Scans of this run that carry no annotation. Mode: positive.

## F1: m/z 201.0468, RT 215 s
mass=117.935, height=3;
mass=156.976, height=4;
mass=163.050, height=3;
mass=165.069, height=100;
mass=166.035, height=4;
mass=166.078, height=58;
mass=167.085, height=10;
mass=168.058, height=7;
mass=181.061, height=3

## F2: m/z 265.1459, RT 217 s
mass=108.057, height=12;
mass=122.076, height=7;
mass=123.085, height=20;
mass=124.086, height=5;
mass=151.047, height=10;
mass=151.074, height=100;
mass=152.084, height=17;
mass=173.087, height=6;
mass=219.135, height=5;
mass=245.117, height=5

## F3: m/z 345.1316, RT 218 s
mass=165.070, height=21;
mass=166.078, height=72;
mass=167.080, height=4;
mass=193.076, height=6;
mass=201.047, height=100;
mass=202.051, height=11;
mass=203.043, height=24

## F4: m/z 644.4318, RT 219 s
mass=110.072, height=7;
mass=156.077, height=38;
mass=254.150, height=20;
mass=492.321, height=10;
mass=510.337, height=11;
mass=528.339, height=7;
mass=602.024, height=8;
mass=608.405, height=8;
mass=626.413, height=16;
mass=644.426, height=100

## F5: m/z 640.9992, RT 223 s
mass=288.924, height=8;
mass=456.992, height=6;
mass=518.003, height=12;
mass=540.014, height=6;
mass=562.010, height=8;
mass=582.019, height=16;
mass=602.023, height=100;
mass=603.023, height=7;
mass=617.971, height=6;
mass=641.005, height=7

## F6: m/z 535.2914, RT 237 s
mass=121.102, height=4;
mass=135.119, height=4;
mass=185.948, height=5;
mass=199.022, height=8;
mass=359.255, height=100;
mass=360.260, height=17;
mass=361.255, height=6;
mass=377.253, height=4;
mass=401.273, height=6;
mass=535.288, height=12

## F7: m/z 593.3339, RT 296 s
mass=164.068, height=5;
mass=180.102, height=100;
mass=181.106, height=14;
mass=301.156, height=6;
mass=303.170, height=28;
mass=304.178, height=4;
mass=343.165, height=12;
mass=344.171, height=15;
mass=345.175, height=5;
mass=468.243, height=5

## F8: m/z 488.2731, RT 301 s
mass=225.104, height=7;
mass=303.039, height=7;
mass=424.215, height=7;
mass=426.260, height=8;
mass=435.139, height=7;
mass=452.242, height=7;
mass=453.252, height=8;
mass=470.253, height=27;
mass=480.876, height=7;
mass=488.272, height=100

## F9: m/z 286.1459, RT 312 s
mass=115.053, height=14;
mass=135.045, height=31;
mass=143.049, height=23;
mass=159.048, height=8;
mass=171.043, height=21;
mass=173.058, height=7;
mass=201.055, height=100;
mass=202.057, height=18;
mass=207.100, height=4;
mass=286.142, height=10

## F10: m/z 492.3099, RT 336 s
mass=104.105, height=8;
mass=124.997, height=12;
mass=146.983, height=24;
mass=164.991, height=12;
mass=184.073, height=100;
mass=267.974, height=8;
mass=285.162, height=7;
mass=285.237, height=24;
mass=337.205, height=8;
mass=431.210, height=14

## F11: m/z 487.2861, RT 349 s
mass=104.107, height=49;
mass=146.983, height=24;
mass=180.955, height=6;
mass=184.077, height=7;
mass=198.968, height=5;
mass=216.980, height=7;
mass=285.245, height=42;
mass=391.209, height=5;
mass=431.216, height=100;
mass=450.303, height=8

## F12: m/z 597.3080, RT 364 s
mass=95.087, height=6;
mass=98.987, height=12;
mass=155.009, height=20;
mass=173.017, height=9;
mass=184.072, height=5;
mass=261.038, height=8;
mass=263.238, height=11;
mass=337.275, height=100;
mass=338.280, height=24;
mass=339.277, height=7

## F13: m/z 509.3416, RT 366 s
mass=124.999, height=13;
mass=184.074, height=100;
mass=185.074, height=11;
mass=291.194, height=6;
mass=309.126, height=6;
mass=331.216, height=7;
mass=418.825, height=6;
mass=431.244, height=21;
mass=449.258, height=20;
mass=450.269, height=11

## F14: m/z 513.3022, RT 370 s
mass=104.107, height=59;
mass=146.980, height=19;
mass=184.073, height=12;
mass=216.979, height=7;
mass=311.256, height=24;
mass=413.211, height=5;
mass=447.182, height=7;
mass=457.231, height=100;
mass=458.238, height=5;
mass=476.315, height=11

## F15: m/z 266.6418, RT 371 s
mass=104.106, height=29;
mass=125.000, height=22;
mass=136.929, height=17;
mass=154.941, height=26;
mass=162.946, height=19;
mass=172.955, height=25;
mass=184.072, height=100;
mass=190.963, height=41;
mass=198.969, height=25;
mass=216.977, height=28

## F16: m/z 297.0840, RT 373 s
mass=207.036, height=20;
mass=225.041, height=36;
mass=227.024, height=24;
mass=265.019, height=26;
mass=266.999, height=83;
mass=268.001, height=11;
mass=281.053, height=40;
mass=283.031, height=100;
mass=284.031, height=20;
mass=285.021, height=13

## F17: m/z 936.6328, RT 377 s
mass=136.074, height=8;
mass=169.136, height=6;
mass=226.122, height=6;
mass=241.144, height=6;
mass=328.093, height=6;
mass=493.307, height=6;
mass=511.333, height=6;
mass=918.610, height=12;
mass=919.632, height=6;
mass=936.627, height=100

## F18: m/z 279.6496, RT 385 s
mass=104.108, height=24;
mass=125.000, height=46;
mass=136.930, height=18;
mass=154.942, height=18;
mass=172.952, height=15;
mass=184.074, height=100;
mass=190.963, height=19;
mass=198.967, height=15;
mass=216.978, height=34;
mass=240.097, height=22

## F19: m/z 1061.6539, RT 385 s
mass=146.982, height=11;
mass=184.074, height=5;
mass=337.275, height=4;
mass=483.249, height=41;
mass=484.251, height=9;
mass=542.322, height=100;
mass=543.325, height=28;
mass=544.330, height=5;
mass=1061.649, height=10

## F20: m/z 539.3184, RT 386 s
mass=104.108, height=18;
mass=105.071, height=7;
mass=146.982, height=100;
mass=184.074, height=19;
mass=240.100, height=27;
mass=337.208, height=12;
mass=337.274, height=92;
mass=359.262, height=8;
mass=473.195, height=12;
mass=483.248, height=58

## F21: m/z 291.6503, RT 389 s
mass=125.000, height=63;
mass=136.931, height=21;
mass=154.944, height=22;
mass=172.953, height=26;
mass=180.959, height=28;
mass=184.074, height=100;
mass=190.970, height=23;
mass=198.970, height=19;
mass=216.977, height=41;
mass=240.098, height=25

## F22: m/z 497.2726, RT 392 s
mass=104.106, height=18;
mass=184.071, height=74;
mass=195.001, height=11;
mass=337.204, height=12;
mass=337.275, height=47;
mass=439.222, height=15;
mass=455.189, height=17;
mass=457.233, height=100;
mass=473.196, height=69;
mass=474.199, height=21

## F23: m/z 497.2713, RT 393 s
mass=184.075, height=86;
mass=195.003, height=23;
mass=228.977, height=15;
mass=337.208, height=17;
mass=337.273, height=51;
mass=439.220, height=15;
mass=455.185, height=25;
mass=457.235, height=100;
mass=473.198, height=71;
mass=474.202, height=26

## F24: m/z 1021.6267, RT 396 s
mass=104.108, height=13;
mass=184.073, height=30;
mass=502.331, height=6;
mass=520.341, height=100;
mass=521.342, height=30;
mass=522.345, height=5

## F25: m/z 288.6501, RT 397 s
mass=104.106, height=24;
mass=125.000, height=22;
mass=184.074, height=100;
mass=196.929, height=30;
mass=214.942, height=90;
mass=237.994, height=36;
mass=240.099, height=18;
mass=252.952, height=16;
mass=256.004, height=79;
mass=272.990, height=20

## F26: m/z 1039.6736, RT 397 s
mass=104.107, height=9;
mass=184.073, height=21;
mass=502.330, height=5;
mass=520.340, height=100;
mass=521.343, height=27;
mass=522.345, height=5;
mass=1039.669, height=15

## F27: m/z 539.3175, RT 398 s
mass=104.107, height=44;
mass=146.982, height=18;
mass=184.073, height=10;
mass=337.206, height=9;
mass=337.274, height=19;
mass=473.198, height=9;
mass=483.248, height=100;
mass=484.253, height=6;
mass=502.330, height=12;
mass=503.333, height=4

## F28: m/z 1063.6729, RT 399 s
mass=104.107, height=26;
mass=184.074, height=46;
mass=483.249, height=15;
mass=520.340, height=100;
mass=521.343, height=27;
mass=542.322, height=30;
mass=543.325, height=11;
mass=544.340, height=91;
mass=545.343, height=27;
mass=1063.667, height=18

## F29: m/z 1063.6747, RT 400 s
mass=104.107, height=30;
mass=184.074, height=60;
mass=483.247, height=6;
mass=502.331, height=6;
mass=520.340, height=100;
mass=521.343, height=29;
mass=542.322, height=12;
mass=544.340, height=97;
mass=545.344, height=28;
mass=1063.668, height=12

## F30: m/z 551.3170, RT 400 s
mass=104.108, height=100;
mass=184.074, height=35;
mass=337.205, height=17;
mass=337.270, height=13;
mass=343.196, height=36;
mass=473.200, height=14;
mass=479.183, height=16;
mass=497.202, height=16;
mass=502.329, height=22;
mass=526.331, height=21

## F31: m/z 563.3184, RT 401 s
mass=104.108, height=57;
mass=146.981, height=19;
mass=184.074, height=19;
mass=343.193, height=14;
mass=361.275, height=5;
mass=479.185, height=6;
mass=497.199, height=7;
mass=507.248, height=100;
mass=508.249, height=7;
mass=526.329, height=13

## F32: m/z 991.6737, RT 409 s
mass=184.073, height=100;
mass=185.077, height=6;
mass=496.340, height=47;
mass=497.344, height=12;
mass=991.670, height=7

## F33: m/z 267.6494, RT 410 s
mass=104.107, height=41;
mass=125.001, height=72;
mass=154.941, height=32;
mass=162.949, height=26;
mass=172.953, height=32;
mass=181.024, height=32;
mass=184.074, height=100;
mass=190.963, height=47;
mass=198.971, height=35;
mass=216.981, height=47

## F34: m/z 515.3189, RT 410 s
mass=86.098, height=6;
mass=104.108, height=18;
mass=146.982, height=66;
mass=184.075, height=9;
mass=216.979, height=8;
mass=240.101, height=27;
mass=257.249, height=9;
mass=313.274, height=100;
mass=314.275, height=6;
mass=459.247, height=41

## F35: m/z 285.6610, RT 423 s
mass=104.108, height=43;
mass=112.992, height=43;
mass=131.003, height=26;
mass=154.944, height=27;
mass=184.074, height=100;
mass=190.965, height=49;
mass=192.961, height=27;
mass=198.969, height=41;
mass=216.980, height=62;
mass=228.981, height=39

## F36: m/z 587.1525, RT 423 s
mass=104.109, height=41;
mass=163.017, height=30;
mass=184.070, height=36;
mass=282.045, height=32;
mass=302.015, height=29;
mass=459.245, height=100;
mass=477.987, height=34;
mass=518.325, height=41;
mass=540.001, height=49;
mass=558.018, height=87

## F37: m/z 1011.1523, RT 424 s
mass=104.107, height=42;
mass=459.249, height=38;
mass=460.252, height=7;
mass=510.357, height=7;
mass=515.314, height=5;
mass=518.322, height=100;
mass=519.325, height=19;
mass=762.982, height=4;
mass=763.482, height=5;
mass=1011.146, height=6

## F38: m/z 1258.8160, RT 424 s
mass=104.107, height=100;
mass=459.248, height=16;
mass=510.355, height=24;
mass=518.322, height=78;
mass=519.323, height=17;
mass=762.979, height=20;
mass=1010.648, height=36;
mass=1011.146, height=39;
mass=1011.651, height=22;
mass=1013.653, height=23

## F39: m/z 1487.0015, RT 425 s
mass=104.107, height=5;
mass=184.074, height=9;
mass=478.330, height=4;
mass=496.340, height=100;
mass=497.342, height=28;
mass=498.346, height=4;
mass=599.440, height=3;
mass=991.669, height=45;
mass=992.674, height=25;
mass=993.674, height=7

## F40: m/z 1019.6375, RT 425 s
mass=104.107, height=27;
mass=184.073, height=33;
mass=478.328, height=12;
mass=496.341, height=100;
mass=497.343, height=26;
mass=518.324, height=5;
mass=519.328, height=6;
mass=520.327, height=6;
mass=673.248, height=5;
mass=991.668, height=6

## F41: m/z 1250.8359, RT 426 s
mass=104.107, height=31;
mass=184.073, height=19;
mass=459.249, height=13;
mass=496.340, height=100;
mass=497.342, height=24;
mass=518.324, height=62;
mass=519.325, height=19;
mass=991.670, height=20;
mass=992.668, height=11;
mass=1013.652, height=18

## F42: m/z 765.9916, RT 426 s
mass=104.107, height=100;
mass=105.111, height=10;
mass=184.074, height=22;
mass=313.274, height=14;
mass=459.248, height=96;
mass=460.253, height=18;
mass=478.327, height=18;
mass=496.340, height=10;
mass=518.321, height=76;
mass=519.325, height=15

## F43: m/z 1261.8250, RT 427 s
mass=104.107, height=69;
mass=459.250, height=21;
mass=460.250, height=6;
mass=496.340, height=17;
mass=510.357, height=14;
mass=511.359, height=6;
mass=518.321, height=100;
mass=519.323, height=27;
mass=1013.651, height=23;
mass=1014.657, height=12

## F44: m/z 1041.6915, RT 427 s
mass=104.108, height=33;
mass=184.074, height=55;
mass=459.246, height=21;
mass=496.340, height=100;
mass=497.343, height=25;
mass=518.321, height=38;
mass=519.327, height=10;
mass=546.356, height=84;
mass=547.359, height=25;
mass=1041.692, height=13

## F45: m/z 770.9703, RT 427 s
mass=104.108, height=77;
mass=184.074, height=100;
mass=378.989, height=14;
mass=459.250, height=10;
mass=478.330, height=22;
mass=496.340, height=91;
mass=497.341, height=30;
mass=518.326, height=16;
mass=550.261, height=10;
mass=552.256, height=17

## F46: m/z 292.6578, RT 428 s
mass=104.107, height=33;
mass=112.992, height=29;
mass=125.002, height=18;
mass=136.930, height=18;
mass=154.943, height=21;
mass=162.950, height=19;
mass=172.954, height=22;
mass=184.075, height=100;
mass=198.974, height=16;
mass=216.983, height=40

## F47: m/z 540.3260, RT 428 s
mass=86.096, height=12;
mass=104.107, height=100;
mass=184.075, height=74;
mass=216.980, height=22;
mass=240.100, height=17;
mass=345.205, height=16;
mass=459.248, height=11;
mass=478.327, height=19;
mass=499.218, height=24;
mass=528.348, height=20

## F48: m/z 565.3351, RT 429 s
mass=104.109, height=42;
mass=146.981, height=47;
mass=184.041, height=6;
mass=184.076, height=17;
mass=345.214, height=5;
mass=363.292, height=18;
mass=385.273, height=5;
mass=499.223, height=8;
mass=509.263, height=100;
mass=528.345, height=8

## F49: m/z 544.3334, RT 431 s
mass=104.107, height=22;
mass=125.000, height=7;
mass=146.982, height=12;
mass=184.073, height=100;
mass=339.291, height=10;
mass=485.261, height=6;
mass=528.349, height=4

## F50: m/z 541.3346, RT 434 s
mass=104.106, height=11;
mass=109.102, height=7;
mass=146.981, height=100;
mass=184.072, height=14;
mass=240.101, height=19;
mass=241.107, height=7;
mass=265.249, height=8;
mass=339.290, height=95;
mass=340.295, height=8;
mass=485.262, height=54

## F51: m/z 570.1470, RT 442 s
mass=104.109, height=13;
mass=184.074, height=100;
mass=185.078, height=5;
mass=279.922, height=6;
mass=457.189, height=4;
mass=457.225, height=5;
mass=458.207, height=5;
mass=475.213, height=31;
mass=491.197, height=5;
mass=540.015, height=6

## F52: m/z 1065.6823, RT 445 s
mass=104.107, height=27;
mass=485.264, height=35;
mass=486.265, height=15;
mass=522.355, height=5;
mass=544.337, height=100;
mass=545.341, height=28;
mass=546.343, height=7;
mass=1065.676, height=9

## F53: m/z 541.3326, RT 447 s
mass=104.108, height=46;
mass=146.983, height=19;
mass=184.074, height=10;
mass=240.099, height=6;
mass=339.221, height=6;
mass=339.290, height=24;
mass=475.213, height=10;
mass=485.265, height=100;
mass=486.265, height=9;
mass=504.344, height=19

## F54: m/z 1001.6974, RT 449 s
mass=104.108, height=54;
mass=184.072, height=32;
mass=240.098, height=7;
mass=480.345, height=99;
mass=481.351, height=18;
mass=482.356, height=17;
mass=522.357, height=100;
mass=523.360, height=28;
mass=544.336, height=13;
mass=1001.691, height=10

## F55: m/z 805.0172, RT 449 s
mass=104.107, height=100;
mass=105.108, height=13;
mass=184.072, height=15;
mass=339.292, height=11;
mass=485.263, height=82;
mass=486.268, height=32;
mass=504.345, height=11;
mass=544.336, height=70;
mass=545.345, height=28;
mass=560.300, height=11

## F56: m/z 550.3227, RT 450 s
mass=104.108, height=17;
mass=163.013, height=9;
mass=181.028, height=11;
mass=184.072, height=100;
mass=185.077, height=9;
mass=339.292, height=9;
mass=355.191, height=9;
mass=504.345, height=25;
mass=505.344, height=10;
mass=522.355, height=15

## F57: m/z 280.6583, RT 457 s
mass=104.106, height=39;
mass=124.999, height=16;
mass=154.946, height=20;
mass=162.946, height=24;
mass=172.953, height=29;
mass=184.073, height=100;
mass=190.962, height=38;
mass=198.966, height=28;
mass=216.979, height=62;
mass=228.980, height=27

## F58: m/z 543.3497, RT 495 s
mass=86.097, height=13;
mass=104.107, height=11;
mass=146.982, height=59;
mass=184.074, height=15;
mass=203.036, height=6;
mass=240.098, height=11;
mass=341.234, height=6;
mass=341.304, height=100;
mass=342.303, height=10;
mass=487.280, height=53

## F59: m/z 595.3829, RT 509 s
mass=86.098, height=4;
mass=104.110, height=5;
mass=158.036, height=4;
mass=184.076, height=10;
mass=240.099, height=6;
mass=243.115, height=3;
mass=296.058, height=4;
mass=450.959, height=4;
mass=508.315, height=4;
mass=595.384, height=100

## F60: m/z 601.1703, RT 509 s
mass=104.109, height=100;
mass=105.111, height=23;
mass=216.982, height=17;
mass=223.994, height=18;
mass=274.023, height=23;
mass=276.014, height=26;
mass=284.005, height=18;
mass=393.965, height=20;
mass=477.981, height=19;
mass=487.277, height=54

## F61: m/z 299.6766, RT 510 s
mass=112.991, height=15;
mass=125.003, height=12;
mass=149.013, height=23;
mass=162.947, height=14;
mass=163.015, height=13;
mass=180.958, height=13;
mass=184.074, height=100;
mass=190.964, height=16;
mass=216.978, height=23;
mass=228.982, height=24

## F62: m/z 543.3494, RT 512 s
mass=104.107, height=64;
mass=146.982, height=15;
mass=184.073, height=11;
mass=216.980, height=9;
mass=240.099, height=5;
mass=341.305, height=32;
mass=477.229, height=5;
mass=487.280, height=100;
mass=488.281, height=6;
mass=506.360, height=18

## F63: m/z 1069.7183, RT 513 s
mass=104.107, height=34;
mass=487.279, height=37;
mass=488.280, height=11;
mass=524.369, height=3;
mass=546.353, height=100;
mass=547.357, height=28;
mass=548.356, height=5;
mass=1069.708, height=8

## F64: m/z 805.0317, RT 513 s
mass=86.095, height=8;
mass=104.107, height=100;
mass=184.073, height=27;
mass=487.284, height=55;
mass=488.288, height=10;
mass=506.357, height=11;
mass=524.374, height=11;
mass=543.355, height=8;
mass=546.355, height=42;
mass=547.362, height=8

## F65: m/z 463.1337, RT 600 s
mass=223.062, height=50;
mass=225.045, height=100;
mass=226.043, height=16;
mass=281.051, height=21;
mass=283.031, height=11;
mass=285.011, height=20;
mass=299.062, height=94;
mass=300.065, height=26;
mass=301.062, height=15;
mass=355.071, height=11

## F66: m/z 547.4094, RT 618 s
mass=166.109, height=5;
mass=293.182, height=30;
mass=294.195, height=7;
mass=311.123, height=9;
mass=311.192, height=100;
mass=312.192, height=34;
mass=313.200, height=6;
mass=329.200, height=50;
mass=330.203, height=13;
mass=495.017, height=5

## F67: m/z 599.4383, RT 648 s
mass=319.196, height=31;
mass=320.198, height=7;
mass=337.206, height=100;
mass=338.209, height=20;
mass=355.221, height=6

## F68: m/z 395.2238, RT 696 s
mass=145.018, height=25;
mass=158.995, height=29;
mass=173.010, height=24;
mass=174.992, height=100;
mass=176.988, height=35;
mass=185.010, height=18;
mass=187.024, height=18;
mass=189.006, height=69;
mass=191.003, height=29;
mass=199.029, height=30

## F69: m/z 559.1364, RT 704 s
mass=223.065, height=4;
mass=225.050, height=3;
mass=226.042, height=3;
mass=227.048, height=4;
mass=265.020, height=3;
mass=287.007, height=5;
mass=301.066, height=4;
mass=302.070, height=3;
mass=357.080, height=4;
mass=559.131, height=100

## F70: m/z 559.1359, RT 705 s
mass=223.064, height=5;
mass=224.069, height=2;
mass=225.047, height=3;
mass=226.041, height=3;
mass=227.038, height=2;
mass=285.008, height=3;
mass=286.008, height=2;
mass=287.014, height=2;
mass=301.061, height=3;
mass=559.131, height=100

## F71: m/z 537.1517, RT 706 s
mass=223.066, height=56;
mass=225.042, height=86;
mass=226.045, height=22;
mass=266.998, height=26;
mass=285.010, height=98;
mass=286.013, height=25;
mass=299.063, height=100;
mass=300.066, height=24;
mass=355.070, height=97;
mass=356.074, height=32

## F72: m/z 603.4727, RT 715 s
mass=195.102, height=3;
mass=321.124, height=3;
mass=321.212, height=17;
mass=322.212, height=4;
mass=339.221, height=100;
mass=340.227, height=17;
mass=357.237, height=15

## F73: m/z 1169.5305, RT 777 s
mass=286.134, height=5;
mass=299.086, height=4;
mass=299.138, height=100;
mass=300.142, height=21;
mass=583.253, height=7;
mass=584.260, height=16;
mass=585.269, height=15;
mass=586.282, height=7

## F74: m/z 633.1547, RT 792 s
mass=225.066, height=6;
mass=226.047, height=4;
mass=287.003, height=5;
mass=300.056, height=5;
mass=301.042, height=5;
mass=305.018, height=4;
mass=357.071, height=10;
mass=358.069, height=4;
mass=375.718, height=4;
mass=633.154, height=100

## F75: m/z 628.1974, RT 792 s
mass=223.064, height=81;
mass=224.067, height=22;
mass=225.043, height=39;
mass=285.012, height=62;
mass=299.062, height=66;
mass=300.063, height=27;
mass=303.022, height=20;
mass=355.072, height=100;
mass=356.070, height=54;
mass=359.031, height=36

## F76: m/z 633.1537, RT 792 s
mass=223.064, height=5;
mass=224.067, height=3;
mass=225.042, height=4;
mass=227.039, height=4;
mass=287.008, height=3;
mass=300.063, height=4;
mass=301.061, height=6;
mass=356.072, height=4;
mass=357.069, height=5;
mass=633.150, height=100

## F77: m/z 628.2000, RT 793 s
mass=223.063, height=63;
mass=224.068, height=17;
mass=225.043, height=44;
mass=285.012, height=67;
mass=286.013, height=14;
mass=299.062, height=70;
mass=300.064, height=15;
mass=355.070, height=100;
mass=356.069, height=35;
mass=359.030, height=31

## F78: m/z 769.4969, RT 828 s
mass=169.021, height=33;
mass=184.073, height=68;
mass=195.002, height=47;
mass=219.170, height=33;
mass=227.078, height=40;
mass=288.938, height=32;
mass=491.262, height=100;
mass=492.258, height=58;
mass=519.294, height=79;
mass=654.494, height=38

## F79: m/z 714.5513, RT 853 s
mass=107.085, height=7;
mass=147.116, height=7;
mass=195.003, height=6;
mass=250.247, height=10;
mass=262.255, height=100;
mass=263.263, height=11;
mass=272.257, height=11;
mass=280.264, height=12;
mass=281.265, height=8;
mass=534.492, height=7

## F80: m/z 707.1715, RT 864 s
mass=134.980, height=19;
mass=184.073, height=21;
mass=185.075, height=8;
mass=225.069, height=8;
mass=299.071, height=9;
mass=301.063, height=11;
mass=358.077, height=7;
mass=575.501, height=12;
mass=597.480, height=13;
mass=707.167, height=100

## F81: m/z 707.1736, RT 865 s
mass=223.063, height=6;
mass=287.015, height=4;
mass=300.059, height=4;
mass=355.069, height=4;
mass=356.074, height=7;
mass=357.067, height=9;
mass=358.070, height=4;
mass=360.029, height=4;
mass=361.027, height=5;
mass=707.169, height=100

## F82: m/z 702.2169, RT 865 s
mass=184.073, height=100;
mass=223.063, height=38;
mass=225.042, height=26;
mass=285.010, height=28;
mass=299.062, height=46;
mass=355.070, height=81;
mass=356.071, height=22;
mass=359.029, height=38;
mass=371.101, height=13;
mass=429.090, height=15

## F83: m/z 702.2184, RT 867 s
mass=184.074, height=72;
mass=223.064, height=58;
mass=225.043, height=35;
mass=285.011, height=46;
mass=299.062, height=62;
mass=355.071, height=100;
mass=356.071, height=36;
mass=357.068, height=21;
mass=359.029, height=54;
mass=360.031, height=22

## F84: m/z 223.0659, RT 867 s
mass=96.936, height=49;
mass=132.959, height=40;
mass=155.978, height=23;
mass=180.980, height=27;
mass=190.997, height=100;
mass=192.004, height=39;
mass=207.036, height=97;
mass=208.034, height=30;
mass=209.011, height=73;
mass=210.009, height=55

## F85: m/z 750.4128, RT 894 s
mass=184.073, height=4;
mass=695.346, height=3;
mass=709.379, height=100;
mass=710.385, height=53;
mass=711.250, height=3;
mass=711.382, height=46;
mass=712.380, height=12

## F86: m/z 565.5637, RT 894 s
mass=195.099, height=8;
mass=281.296, height=11;
mass=282.280, height=100;
mass=283.283, height=19;
mass=299.304, height=12;
mass=300.307, height=8;
mass=309.331, height=16;
mass=310.312, height=96;
mass=311.312, height=20;
mass=327.334, height=13

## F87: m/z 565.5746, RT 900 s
mass=281.298, height=10;
mass=282.281, height=100;
mass=283.284, height=19;
mass=299.307, height=16;
mass=300.305, height=4;
mass=309.327, height=11;
mass=310.311, height=96;
mass=311.314, height=21;
mass=327.335, height=18;
mass=328.341, height=5

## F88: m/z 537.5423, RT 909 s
mass=253.046, height=6;
mass=281.292, height=9;
mass=282.278, height=100;
mass=283.281, height=24;
mass=299.301, height=10

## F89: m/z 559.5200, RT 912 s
mass=123.083, height=5;
mass=125.059, height=5;
mass=181.046, height=5;
mass=223.099, height=8;
mass=225.033, height=6;
mass=235.056, height=6;
mass=284.821, height=9;
mass=296.125, height=5;
mass=377.265, height=5;
mass=559.515, height=100

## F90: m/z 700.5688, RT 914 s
mass=184.071, height=15;
mass=252.271, height=13;
mass=264.268, height=100;
mass=265.271, height=31;
mass=282.280, height=12;
mass=365.188, height=4;
mass=504.519, height=4;
mass=520.512, height=6;
mass=575.506, height=4;
mass=682.546, height=5

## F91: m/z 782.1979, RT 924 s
mass=184.076, height=100;
mass=223.064, height=65;
mass=299.069, height=51;
mass=300.066, height=72;
mass=355.069, height=53;
mass=356.073, height=58;
mass=357.068, height=88;
mass=358.067, height=55;
mass=360.027, height=41;
mass=361.026, height=53

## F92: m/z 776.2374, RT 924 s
mass=223.065, height=31;
mass=285.010, height=29;
mass=299.062, height=53;
mass=300.064, height=15;
mass=355.070, height=100;
mass=356.070, height=34;
mass=357.069, height=22;
mass=359.029, height=39;
mass=371.101, height=24;
mass=429.088, height=22

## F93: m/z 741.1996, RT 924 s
mass=149.045, height=21;
mass=167.056, height=36;
mass=225.043, height=27;
mass=239.096, height=33;
mass=281.053, height=17;
mass=299.062, height=100;
mass=300.063, height=33;
mass=355.069, height=20;
mass=359.029, height=50;
mass=415.039, height=16

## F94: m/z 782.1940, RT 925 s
mass=223.063, height=8;
mass=300.065, height=7;
mass=301.061, height=6;
mass=355.066, height=8;
mass=356.075, height=14;
mass=357.068, height=19;
mass=358.068, height=9;
mass=361.026, height=7;
mass=362.023, height=6;
mass=782.190, height=100

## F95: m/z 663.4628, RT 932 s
mass=383.142, height=12;
mass=439.206, height=44;
mass=440.207, height=9;
mass=495.263, height=100;
mass=496.269, height=22;
mass=551.330, height=38;
mass=552.337, height=29;
mass=607.400, height=21;
mass=609.386, height=11;
mass=663.470, height=13

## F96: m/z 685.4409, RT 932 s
mass=109.100, height=9;
mass=134.977, height=9;
mass=151.114, height=7;
mass=184.075, height=9;
mass=223.146, height=7;
mass=277.150, height=7;
mass=549.482, height=9;
mass=575.496, height=25;
mass=576.508, height=11;
mass=685.432, height=100

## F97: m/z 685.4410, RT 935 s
mass=175.142, height=2;
mass=184.075, height=2;
mass=239.233, height=2;
mass=243.209, height=2;
mass=284.820, height=1;
mass=409.267, height=3;
mass=497.292, height=2;
mass=575.507, height=6;
mass=576.512, height=3;
mass=685.434, height=100

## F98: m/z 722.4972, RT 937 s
mass=439.202, height=21;
mass=495.266, height=100;
mass=496.268, height=32;
mass=551.328, height=92;
mass=552.332, height=34;
mass=607.392, height=82;
mass=608.398, height=33;
mass=663.454, height=45;
mass=664.456, height=18;
mass=685.430, height=33

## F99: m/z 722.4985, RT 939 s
mass=439.203, height=23;
mass=495.265, height=94;
mass=496.269, height=33;
mass=551.327, height=100;
mass=552.332, height=35;
mass=607.390, height=70;
mass=608.396, height=26;
mass=663.452, height=33;
mass=664.457, height=15;
mass=685.433, height=22

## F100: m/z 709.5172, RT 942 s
mass=439.204, height=30;
mass=440.204, height=12;
mass=495.265, height=100;
mass=496.268, height=37;
mass=551.328, height=99;
mass=552.331, height=35;
mass=607.393, height=62;
mass=608.394, height=31;
mass=663.456, height=42;
mass=664.467, height=12

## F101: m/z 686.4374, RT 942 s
mass=184.077, height=1;
mass=313.274, height=1;
mass=575.501, height=4;
mass=686.438, height=100

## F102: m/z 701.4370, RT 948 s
mass=117.094, height=7;
mass=183.051, height=5;
mass=184.074, height=10;
mass=289.012, height=6;
mass=359.024, height=5;
mass=487.316, height=6;
mass=575.496, height=16;
mass=576.518, height=9;
mass=589.477, height=5;
mass=701.430, height=100

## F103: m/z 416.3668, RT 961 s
mass=119.087, height=8;
mass=122.073, height=8;
mass=138.072, height=5;
mass=150.067, height=16;
mass=151.076, height=100;
mass=152.083, height=10;
mass=163.075, height=6;
mass=177.093, height=8;
mass=191.105, height=42;
mass=416.361, height=23

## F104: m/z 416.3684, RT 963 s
mass=119.084, height=3;
mass=122.073, height=4;
mass=123.079, height=5;
mass=150.068, height=20;
mass=151.076, height=100;
mass=152.079, height=16;
mass=164.085, height=4;
mass=177.090, height=8;
mass=191.106, height=23;
mass=416.366, height=14

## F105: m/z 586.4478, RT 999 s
mass=97.102, height=7;
mass=291.914, height=8;
mass=306.123, height=11;
mass=362.190, height=9;
mass=418.251, height=30;
mass=474.313, height=100;
mass=475.316, height=16;
mass=530.383, height=27;
mass=531.370, height=12;
mass=558.017, height=54

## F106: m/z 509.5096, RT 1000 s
mass=107.087, height=11;
mass=254.247, height=81;
mass=255.258, height=17;
mass=256.253, height=9;
mass=271.269, height=10;
mass=282.280, height=100;
mass=283.282, height=20;
mass=299.311, height=7;
mass=310.305, height=13;
mass=439.210, height=7

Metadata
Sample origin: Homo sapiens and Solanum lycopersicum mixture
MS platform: maXis
This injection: extract: 70/30 methanol/water, SPE Oasis HLB; serum percent: 100; material: mixture of human serum (NIST SRM 1950), human fecal extracts and tomato seedling extract
Title: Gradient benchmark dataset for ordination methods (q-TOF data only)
